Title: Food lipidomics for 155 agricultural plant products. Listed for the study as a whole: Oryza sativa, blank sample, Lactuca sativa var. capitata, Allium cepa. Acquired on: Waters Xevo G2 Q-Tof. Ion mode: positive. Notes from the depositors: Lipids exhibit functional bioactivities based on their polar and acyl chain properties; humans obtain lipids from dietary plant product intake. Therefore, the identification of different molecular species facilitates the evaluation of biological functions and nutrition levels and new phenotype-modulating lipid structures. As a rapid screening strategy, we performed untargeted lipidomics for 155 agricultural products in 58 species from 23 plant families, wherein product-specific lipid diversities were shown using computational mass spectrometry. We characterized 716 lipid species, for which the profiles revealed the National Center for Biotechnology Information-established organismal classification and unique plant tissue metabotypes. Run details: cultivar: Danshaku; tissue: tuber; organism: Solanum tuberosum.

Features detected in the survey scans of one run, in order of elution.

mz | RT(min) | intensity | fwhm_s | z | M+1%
151.124 | 9.73 | 7.4e2 | 3 | - | -
156.141 | 9.73 | 2.9e2 | 2 | - | -
880.831 | 9.74 | 7.2e2 | 4 | - | -
199.170 | 9.74 | 4.2e2 | 3 | - | -
922.870 | 9.74 | 3.7e2 | 2 | - | -
190.959 | 9.74 | 6.0e2 | 5 | - | -
228.195 | 9.74 | 4.9e2 | 2 | - | -
167.033 | 9.74 | 4.9e2 | 5 | - | -
279.161 | 9.75 | 6.1e2 | 3 | - | -
982.888 | 9.75 | 4.9e2 | 2 | - | -
111.093 | 9.76 | 2.6e2 | 4 | - | -
139.118 | 9.76 | 2.5e2 | 3 | - | -
219.174 | 9.77 | 2.4e2 | 3 | - | -
982.907 | 9.77 | 4.6e2 | 2 | - | -
128.107 | 9.77 | 6.4e2 | 5 | - | -
983.890 | 9.78 | 6.2e2 | 4 | 1 | 37
171.148 | 9.78 | 4.3e2 | 8 | - | -
171.130 | 9.78 | 2.3e2 | 2 | - | -
714.522 | 9.78 | 4.1e2 | 1 | - | -
338.352 | 9.78 | 3.2e2 | 2 | - | -
167.038 | 9.78 | 3.1e2 | 2 | - | -
906.857 | 9.79 | 2.8e2 | 2 | - | -
279.160 | 9.79 | 3.5e2 | 1 | - | -
129.103 | 9.80 | 4.9e2 | 2 | - | -
984.878 | 9.80 | 2.3e2 | 3 | - | -
190.957 | 9.80 | 7.3e2 | 5 | - | -
880.835 | 9.80 | 6.3e2 | 2 | - | -
199.173 | 9.80 | 2.8e2 | 2 | - | -
301.222 | 9.81 | 3.6e2 | 1 | - | -
151.117 | 9.81 | 2.9e2 | 2 | - | -
209.081 | 9.81 | 4.1e2 | 2 | - | -
128.105 | 9.82 | 4.5e2 | 2 | - | -
982.854 | 9.83 | 3.6e2 | 1 | - | -
838.783 | 9.83 | 2.5e2 | 1 | - | -
970.890 | 9.84 | 3.1e2 | 2 | - | -
167.034 | 9.84 | 5.0e2 | 2 | - | -
301.215 | 9.84 | 3.0e2 | 3 | - | -
971.903 | 9.84 | 4.2e2 | 2 | - | -
241.208 | 9.84 | 3.4e2 | 2 | - | -
171.152 | 9.84 | 2.9e2 | 2 | - | -
191.072 | 9.84 | 2.8e2 | 1 | - | -
156.135 | 9.85 | 3.8e2 | 1 | - | -
139.120 | 9.85 | 3.3e2 | 2 | - | -
237.117 | 9.85 | 2.5e2 | 3 | - | -
279.153 | 9.85 | 2.3e2 | 2 | - | -
151.124 | 9.85 | 5.1e2 | 4 | - | -
171.143 | 9.85 | 3.3e2 | 2 | - | -
149.023 | 9.86 | 8.3e2 | 14 | - | -
170.119 | 9.86 | 4.1e2 | 3 | - | -
413.270 | 9.86 | 3.1e2 | 2 | - | -
137.109 | 9.86 | 2.4e2 | 3 | - | -
309.232 | 9.86 | 2.2e2 | 2 | - | -
970.872 | 9.87 | 4.6e2 | 2 | - | -
156.114 | 9.87 | 3.2e2 | 3 | - | -
970.908 | 9.87 | 5.7e2 | 2 | - | -
450.358 | 9.88 | 5.0e2 | 2 | - | -
158.154 | 9.88 | 3.9e2 | 1 | - | -
207.159 | 9.88 | 4.4e2 | 2 | - | -
125.105 | 9.88 | 3.3e2 | 4 | - | -
251.183 | 9.88 | 2.9e2 | 3 | - | -
219.174 | 9.90 | 3.7e2 | 3 | - | -
756.542 | 9.90 | 3.7e2 | 3 | - | -
153.134 | 9.90 | 4.5e2 | 2 | - | -
974.897 | 9.90 | 3.6e2 | 1 | - | -
114.089 | 9.90 | 2.7e2 | 2 | - | -
932.870 | 9.90 | 6.0e2 | 2 | - | -
125.108 | 9.90 | 3.5e2 | 3 | - | -
156.109 | 9.91 | 5.3e2 | 2 | - | -
973.876 | 9.91 | 2.8e2 | 2 | - | -
155.114 | 9.91 | 7.1e2 | 2 | - | -
427.377 | 9.91 | 4.9e2 | 10 | - | -
714.502 | 9.91 | 2.5e2 | 2 | - | -
933.860 | 9.92 | 4.6e2 | 2 | - | -
301.217 | 9.92 | 4.7e2 | 4 | - | -
137.109 | 9.92 | 3.3e2 | 2 | - | -
279.156 | 9.93 | 3.8e2 | 2 | - | -
973.897 | 9.93 | 2.5e2 | 5 | - | -
933.873 | 9.93 | 3.6e2 | 2 | - | -
188.956 | 9.94 | 7.9e2 | 1 | - | -
183.152 | 9.94 | 5.4e2 | 3 | - | -
142.122 | 9.94 | 3.0e2 | 5 | - | -
183.145 | 9.94 | 6.1e2 | 2 | - | -
197.163 | 9.94 | 2.5e2 | 2 | - | -
413.268 | 9.95 | 2.3e2 | 3 | - | -
149.025 | 9.96 | 8.3e2 | 11 | - | -
279.159 | 9.96 | 3.9e2 | 4 | - | -
199.171 | 9.96 | 3.5e2 | 4 | - | -
129.102 | 9.97 | 3.8e2 | 5 | - | -
151.124 | 9.97 | 3.7e2 | 6 | - | -
125.111 | 9.97 | 3.4e2 | 2 | - | -
171.150 | 9.98 | 5.2e2 | 5 | - | -
128.107 | 9.98 | 5.4e2 | 6 | - | -
156.139 | 9.99 | 4.5e2 | 2 | - | -
279.085 | 9.99 | 2.2e2 | 2 | - | -
158.155 | 9.99 | 2.3e2 | 2 | - | -
718.547 | 10.00 | 2.8e2 | 2 | - | -
142.120 | 10.00 | 4.0e2 | 1 | - | -
155.118 | 10.00 | 4.0e2 | 1 | - | -
188.959 | 10.01 | 7.8e2 | 6 | - | -
419.313 | 10.01 | 3.2e2 | 2 | - | -
125.107 | 10.01 | 3.2e2 | 3 | - | -
251.185 | 10.01 | 2.4e2 | 2 | - | -
137.106 | 10.02 | 2.4e2 | 3 | - | -
171.150 | 10.03 | 3.9e2 | 1 | - | -
301.217 | 10.03 | 4.1e2 | 2 | - | -
338.343 | 10.03 | 6.0e2 | 1 | - | -
139.112 | 10.03 | 2.6e2 | 3 | - | -
190.958 | 10.04 | 8.2e2 | 11 | - | -
142.122 | 10.04 | 4.3e2 | 2 | - | -
279.164 | 10.04 | 4.2e2 | 2 | - | -
139.123 | 10.05 | 5.4e2 | 2 | - | -
167.033 | 10.07 | 6.9e2 | 1 | - | -
251.174 | 10.07 | 2.9e2 | 3 | - | -
958.871 | 10.07 | 2.3e2 | 1 | - | -
125.110 | 10.08 | 2.3e2 | 2 | - | -
199.169 | 10.08 | 2.8e2 | 5 | - | -
155.117 | 10.08 | 4.1e2 | 3 | - | -
450.360 | 10.08 | 2.4e2 | 2 | - | -
338.341 | 10.09 | 3.9e2 | 2 | - | -
209.079 | 10.09 | 2.8e2 | 2 | - | -
227.167 | 10.09 | 2.5e2 | 1 | - | -
151.123 | 10.09 | 4.2e2 | 4 | - | -
118.085 | 10.09 | 3.3e2 | 2 | - | -
243.021 | 10.09 | 2.5e2 | 1 | - | -
171.144 | 10.10 | 5.5e2 | 2 | - | -
190.958 | 10.10 | 8.0e2 | 3 | - | -
984.917 | 10.10 | 4.4e2 | 2 | - | -
139.120 | 10.10 | 3.8e2 | 4 | - | -
279.162 | 10.11 | 3.6e2 | 2 | - | -
219.175 | 10.11 | 2.3e2 | 2 | - | -
129.104 | 10.11 | 3.5e2 | 3 | - | -
427.377 | 10.12 | 3.6e2 | 1 | - | -
149.029 | 10.12 | 3.0e2 | 2 | - | -
114.093 | 10.12 | 2.3e2 | 3 | - | -
338.342 | 10.12 | 2.7e2 | 4 | - | -
153.093 | 10.12 | 2.6e2 | 2 | - | -
157.139 | 10.13 | 4.1e2 | 2 | - | -
139.124 | 10.13 | 3.8e2 | 3 | - | -
165.140 | 10.13 | 2.4e2 | 4 | - | -
427.384 | 10.13 | 3.0e2 | 3 | - | -
183.150 | 10.14 | 6.5e2 | 2 | - | -
171.148 | 10.14 | 5.8e2 | 2 | - | -
301.215 | 10.14 | 6.0e2 | 3 | - | -
149.025 | 10.14 | 7.8e2 | 5 | - | -
279.157 | 10.14 | 3.2e2 | 4 | - | -
142.125 | 10.14 | 2.5e2 | 3 | - | -
197.167 | 10.14 | 2.2e2 | 3 | - | -
188.956 | 10.15 | 8.0e2 | 3 | - | -
947.869 | 10.15 | 2.2e2 | 3 | - | -
946.891 | 10.16 | 3.4e2 | 2 | - | -
156.139 | 10.16 | 2.7e2 | 4 | - | -
419.316 | 10.16 | 2.5e2 | 3 | - | -
188.963 | 10.17 | 6.3e2 | 3 | - | -
327.079 | 10.17 | 2.4e2 | 2 | - | -
171.143 | 10.17 | 8.1e2 | 2 | - | -
908.860 | 10.17 | 4.3e2 | 2 | - | -
209.081 | 10.17 | 3.0e2 | 1 | - | -
198.159 | 10.18 | 2.5e2 | 3 | - | -
114.091 | 10.18 | 2.5e2 | 5 | - | -
392.284 | 10.18 | 6.0e2 | 3 | - | -
219.174 | 10.18 | 2.5e2 | 5 | - | -
279.098 | 10.18 | 2.2e2 | 2 | - | -
301.218 | 10.19 | 4.7e2 | 5 | - | -
427.379 | 10.19 | 3.9e2 | 2 | - | -
137.106 | 10.20 | 2.7e2 | 2 | - | -
190.958 | 10.20 | 7.5e2 | 5 | - | -
129.105 | 10.20 | 4.9e2 | 2 | - | -
392.290 | 10.20 | 3.0e2 | 2 | - | -
155.119 | 10.21 | 3.9e2 | 3 | - | -
976.875 | 10.21 | 2.6e2 | 2 | - | -
171.150 | 10.21 | 5.6e2 | 6 | - | -
908.875 | 10.21 | 5.1e2 | 3 | - | -
128.110 | 10.21 | 3.9e2 | 3 | - | -
241.202 | 10.21 | 2.9e2 | 1 | - | -
155.073 | 10.22 | 2.8e2 | 2 | - | -
142.123 | 10.23 | 4.2e2 | 3 | - | -
139.120 | 10.23 | 4.3e2 | 2 | - | -
909.848 | 10.23 | 3.3e2 | 5 | - | -
392.288 | 10.24 | 4.7e2 | 5 | - | -
125.106 | 10.24 | 3.2e2 | 3 | - | -
111.095 | 10.24 | 2.6e2 | 3 | - | -
125.110 | 10.24 | 2.4e2 | 2 | - | -
183.145 | 10.25 | 5.0e2 | 3 | - | -
450.362 | 10.25 | 4.3e2 | 3 | - | -
111.091 | 10.26 | 2.2e2 | 2 | - | -
137.110 | 10.27 | 2.4e2 | 2 | - | -
114.094 | 10.27 | 3.6e2 | 1 | - | -
207.162 | 10.27 | 3.0e2 | 4 | - | -
188.205 | 10.27 | 2.3e2 | 2 | - | -
131.107 | 10.27 | 2.2e2 | 2 | - | -
427.392 | 10.27 | 2.3e2 | 3 | - | -
139.123 | 10.28 | 3.7e2 | 3 | - | -
114.089 | 10.28 | 3.7e2 | 2 | - | -
908.874 | 10.28 | 3.0e2 | 5 | 1 | 45
427.372 | 10.29 | 7.8e2 | 2 | - | -
301.214 | 10.29 | 3.5e2 | 3 | - | -
450.357 | 10.29 | 3.3e2 | 2 | - | -
219.180 | 10.29 | 2.4e2 | 2 | - | -
129.102 | 10.29 | 4.6e2 | 3 | - | -
199.170 | 10.29 | 3.1e2 | 2 | - | -
139.119 | 10.30 | 3.3e2 | 1 | - | -
169.131 | 10.31 | 7.1e2 | 3 | - | -
427.383 | 10.31 | 5.8e2 | 3 | - | -
128.106 | 10.31 | 4.5e2 | 6 | - | -
217.107 | 10.31 | 3.1e2 | 1 | - | -
142.121 | 10.32 | 4.0e2 | 1 | - | -
171.149 | 10.32 | 4.1e2 | 3 | - | -
158.153 | 10.32 | 3.8e2 | 2 | - | -
413.271 | 10.32 | 3.7e2 | 2 | - | -
149.022 | 10.33 | 6.8e2 | 2 | - | -
301.219 | 10.33 | 2.8e2 | 2 | - | -
190.953 | 10.33 | 7.2e2 | 2 | - | -
125.110 | 10.33 | 3.6e2 | 4 | - | -
199.166 | 10.33 | 2.7e2 | 2 | - | -
824.757 | 10.34 | 3.4e2 | 2 | - | -
690.517 | 10.34 | 2.4e2 | 2 | - | -
142.123 | 10.34 | 2.8e2 | 2 | - | -
934.873 | 10.35 | 2.8e2 | 3 | - | -
190.957 | 10.35 | 7.2e2 | 6 | - | -
207.163 | 10.36 | 2.9e2 | 2 | - | -
428.374 | 10.36 | 2.2e2 | 3 | - | -
183.152 | 10.37 | 4.2e2 | 2 | - | -
960.884 | 10.37 | 2.6e2 | 2 | - | -
199.172 | 10.38 | 4.2e2 | 1 | - | -
151.123 | 10.38 | 5.2e2 | 2 | - | -
961.896 | 10.38 | 3.5e2 | 2 | - | -
279.153 | 10.40 | 4.5e2 | 2 | - | -
219.175 | 10.40 | 4.3e2 | 1 | - | -
139.123 | 10.40 | 4.3e2 | 5 | - | -
155.119 | 10.40 | 3.9e2 | 2 | - | -
142.121 | 10.40 | 3.0e2 | 3 | - | -
960.918 | 10.40 | 5.5e2 | 2 | - | -
128.107 | 10.40 | 3.6e2 | 4 | - | -
338.334 | 10.40 | 2.9e2 | 3 | - | -
190.954 | 10.41 | 5.4e2 | 3 | - | -
922.887 | 10.41 | 2.3e2 | 2 | - | -
183.148 | 10.41 | 4.9e2 | 3 | - | -
427.370 | 10.41 | 4.3e2 | 3 | - | -
207.148 | 10.41 | 3.7e2 | 2 | - | -
198.161 | 10.42 | 2.4e2 | 5 | - | -
151.120 | 10.43 | 3.8e2 | 2 | - | -
206.152 | 10.43 | 3.2e2 | 2 | - | -
392.281 | 10.43 | 3.1e2 | 4 | - | -
251.187 | 10.43 | 2.8e2 | 2 | - | -
338.339 | 10.43 | 2.2e2 | 4 | - | -
129.103 | 10.43 | 3.6e2 | 7 | - | -
922.854 | 10.43 | 3.6e2 | 4 | - | -
156.137 | 10.43 | 2.4e2 | 2 | - | -
111.090 | 10.44 | 3.4e2 | 2 | - | -
450.370 | 10.44 | 2.4e2 | 5 | - | -
714.516 | 10.44 | 2.7e2 | 3 | - | -
149.935 | 10.45 | 4.9e2 | 1 | - | -
128.110 | 10.45 | 4.2e2 | 3 | - | -
392.296 | 10.45 | 2.7e2 | 2 | - | -
167.035 | 10.45 | 5.5e2 | 2 | - | -
279.165 | 10.45 | 3.8e2 | 2 | - | -
171.144 | 10.46 | 5.9e2 | 3 | - | -
155.118 | 10.46 | 3.2e2 | 2 | - | -
961.896 | 10.46 | 2.9e2 | 2 | - | -
128.107 | 10.46 | 6.7e2 | 3 | - | -
301.216 | 10.47 | 4.9e2 | 1 | - | -
719.473 | 10.47 | 2.2e2 | 1 | - | -
151.123 | 10.47 | 6.3e2 | 4 | - | -
125.105 | 10.47 | 2.4e2 | 2 | - | -
139.123 | 10.48 | 5.3e2 | 3 | - | -
427.380 | 10.48 | 5.5e2 | 2 | 1 | 27
137.109 | 10.48 | 2.8e2 | 5 | - | -
183.153 | 10.48 | 4.3e2 | 2 | - | -
219.172 | 10.49 | 2.7e2 | 2 | - | -
922.883 | 10.49 | 2.3e2 | 2 | - | -
207.157 | 10.50 | 3.8e2 | 4 | - | -
155.120 | 10.51 | 5.2e2 | 2 | - | -
977.896 | 10.51 | 2.2e2 | 1 | - | -
199.172 | 10.51 | 3.8e2 | 3 | - | -
206.152 | 10.51 | 2.6e2 | 2 | - | -
156.117 | 10.51 | 2.3e2 | 4 | - | -
371.319 | 10.52 | 3.0e2 | 2 | - | -
167.036 | 10.52 | 2.7e2 | 2 | - | -
142.128 | 10.52 | 2.5e2 | 2 | - | -
151.127 | 10.52 | 3.2e2 | 2 | - | -
191.072 | 10.52 | 2.4e2 | 4 | - | -
279.098 | 10.52 | 2.2e2 | 2 | - | -
392.295 | 10.53 | 4.1e2 | 2 | - | -
149.025 | 10.53 | 7.2e2 | 6 | - | -
976.883 | 10.53 | 3.9e2 | 2 | - | -
111.092 | 10.53 | 3.1e2 | 2 | - | -
714.499 | 10.54 | 2.5e2 | 2 | - | -
207.892 | 10.54 | 2.9e2 | 2 | - | -
301.217 | 10.54 | 5.3e2 | 4 | - | -
142.127 | 10.55 | 2.7e2 | 4 | - | -
183.150 | 10.56 | 4.5e2 | 3 | - | -
158.155 | 10.56 | 4.0e2 | 1 | - | -
167.034 | 10.57 | 4.0e2 | 4 | - | -
1054.029 | 10.57 | 2.3e2 | 1 | - | -
149.021 | 10.57 | 6.2e2 | 2 | - | -
155.126 | 10.57 | 4.3e2 | 1 | - | -
392.289 | 10.57 | 2.8e2 | 3 | - | -
450.353 | 10.57 | 2.5e2 | 4 | - | -
207.162 | 10.58 | 2.3e2 | 3 | - | -
139.126 | 10.59 | 4.9e2 | 1 | - | -
183.153 | 10.59 | 4.7e2 | 3 | - | -
129.108 | 10.59 | 2.5e2 | 3 | - | -
427.373 | 10.60 | 8.3e2 | 2 | - | -
315.251 | 10.60 | 3.2e2 | 2 | - | -
449.341 | 10.60 | 2.8e2 | 2 | - | -
156.139 | 10.60 | 2.2e2 | 2 | - | -
979.907 | 10.60 | 3.8e2 | 2 | - | -
139.122 | 10.60 | 2.7e2 | 3 | - | -
191.074 | 10.61 | 3.4e2 | 2 | - | -
190.961 | 10.61 | 7.8e2 | 2 | - | -
137.109 | 10.61 | 6.6e2 | 1 | - | -
129.104 | 10.61 | 4.8e2 | 4 | - | -
279.161 | 10.61 | 4.3e2 | 5 | - | -
114.093 | 10.62 | 4.0e2 | 4 | - | -
338.343 | 10.63 | 3.5e2 | 5 | - | -
156.135 | 10.63 | 2.2e2 | 2 | - | -
391.277 | 10.63 | 6.7e2 | 2 | - | -
427.384 | 10.63 | 6.6e2 | 2 | - | -
128.107 | 10.64 | 6.8e2 | 3 | - | -
714.507 | 10.64 | 2.8e2 | 6 | - | -
139.125 | 10.64 | 3.2e2 | 3 | - | -
964.913 | 10.64 | 3.0e2 | 1 | - | -
251.127 | 10.64 | 2.4e2 | 2 | - | -
392.290 | 10.65 | 4.7e2 | 4 | - | -
128.110 | 10.65 | 4.6e2 | 2 | - | -
155.117 | 10.65 | 3.2e2 | 2 | - | -
156.139 | 10.66 | 2.8e2 | 3 | - | -
125.109 | 10.67 | 4.8e2 | 6 | - | -
936.910 | 10.67 | 3.6e2 | 4 | - | -
169.141 | 10.67 | 3.3e2 | 3 | - | -
207.159 | 10.67 | 2.3e2 | 2 | - | -
142.125 | 10.67 | 2.8e2 | 3 | - | -
219.174 | 10.67 | 2.4e2 | 3 | - | -
149.030 | 10.68 | 4.1e2 | 3 | - | -
392.279 | 10.68 | 4.0e2 | 2 | - | -
139.121 | 10.69 | 3.1e2 | 4 | - | -
158.157 | 10.69 | 2.8e2 | 1 | - | -
151.123 | 10.70 | 6.4e2 | 4 | - | -
450.360 | 10.70 | 4.6e2 | 2 | - | -
190.963 | 10.71 | 5.0e2 | 2 | - | -
167.037 | 10.71 | 4.7e2 | 2 | - | -
151.126 | 10.71 | 4.7e2 | 4 | - | -
207.156 | 10.71 | 3.0e2 | 4 | - | -
517.299 | 10.71 | 2.9e2 | 2 | - | -
251.181 | 10.71 | 2.4e2 | 2 | - | -
171.137 | 10.71 | 2.4e2 | 2 | - | -
183.152 | 10.73 | 4.2e2 | 3 | - | -
156.140 | 10.73 | 2.8e2 | 3 | - | -
936.886 | 10.74 | 2.6e2 | 3 | - | -
129.102 | 10.74 | 4.4e2 | 6 | - | -
392.296 | 10.75 | 4.1e2 | 1 | - | -
155.118 | 10.75 | 3.1e2 | 3 | - | -
690.505 | 10.75 | 2.7e2 | 2 | - | -
209.081 | 10.75 | 2.7e2 | 2 | - | -
338.342 | 10.75 | 3.9e2 | 3 | - | -
450.366 | 10.76 | 4.4e2 | 2 | - | -
183.145 | 10.76 | 3.0e2 | 3 | - | -
427.379 | 10.77 | 5.2e2 | 5 | - | -
392.281 | 10.77 | 4.8e2 | 2 | - | -
151.124 | 10.77 | 4.7e2 | 4 | - | -
198.162 | 10.77 | 2.6e2 | 3 | - | -
155.113 | 10.77 | 2.9e2 | 4 | - | -
451.355 | 10.77 | 2.5e2 | 2 | - | -
142.123 | 10.77 | 2.4e2 | 4 | - | -
137.106 | 10.79 | 2.2e2 | 4 | - | -
149.928 | 10.80 | 4.7e2 | 2 | - | -
111.092 | 10.80 | 3.6e2 | 5 | - | -
158.156 | 10.80 | 3.0e2 | 4 | - | -
114.090 | 10.81 | 3.4e2 | 5 | - | -
950.907 | 10.81 | 2.2e2 | 2 | - | -
151.119 | 10.81 | 5.5e2 | 2 | - | -
171.144 | 10.81 | 5.0e2 | 2 | - | -
183.148 | 10.82 | 5.2e2 | 4 | - | -
139.123 | 10.82 | 4.6e2 | 7 | - | -
171.153 | 10.83 | 4.8e2 | 1 | - | -
450.346 | 10.83 | 4.5e2 | 2 | - | -
156.140 | 10.83 | 2.7e2 | 3 | - | -
428.378 | 10.83 | 2.3e2 | 2 | - | -
188.954 | 10.83 | 5.9e2 | 3 | - | -
978.913 | 10.84 | 2.7e2 | 1 | - | -
129.098 | 10.84 | 4.5e2 | 1 | - | -
338.343 | 10.85 | 6.0e2 | 3 | - | -
167.027 | 10.85 | 3.6e2 | 2 | - | -
450.357 | 10.85 | 4.5e2 | 2 | - | -
392.285 | 10.85 | 3.8e2 | 3 | - | -
427.376 | 10.85 | 6.6e2 | 1 | - | -
279.149 | 10.85 | 5.2e2 | 1 | - | -
163.131 | 10.86 | 4.3e2 | 2 | - | -
690.506 | 10.86 | 2.4e2 | 4 | - | -
301.232 | 10.86 | 3.6e2 | 2 | - | -
183.153 | 10.87 | 3.8e2 | 2 | - | -
151.125 | 10.87 | 5.5e2 | 5 | - | -
714.501 | 10.87 | 3.5e2 | 3 | - | -
219.177 | 10.87 | 3.0e2 | 3 | - | -
129.103 | 10.88 | 3.5e2 | 4 | - | -
170.157 | 10.88 | 2.5e2 | 4 | - | -
199.165 | 10.88 | 2.8e2 | 1 | - | -
188.955 | 10.89 | 7.3e2 | 3 | - | -
979.905 | 10.89 | 3.6e2 | 2 | - | -
155.120 | 10.90 | 3.2e2 | 2 | - | -
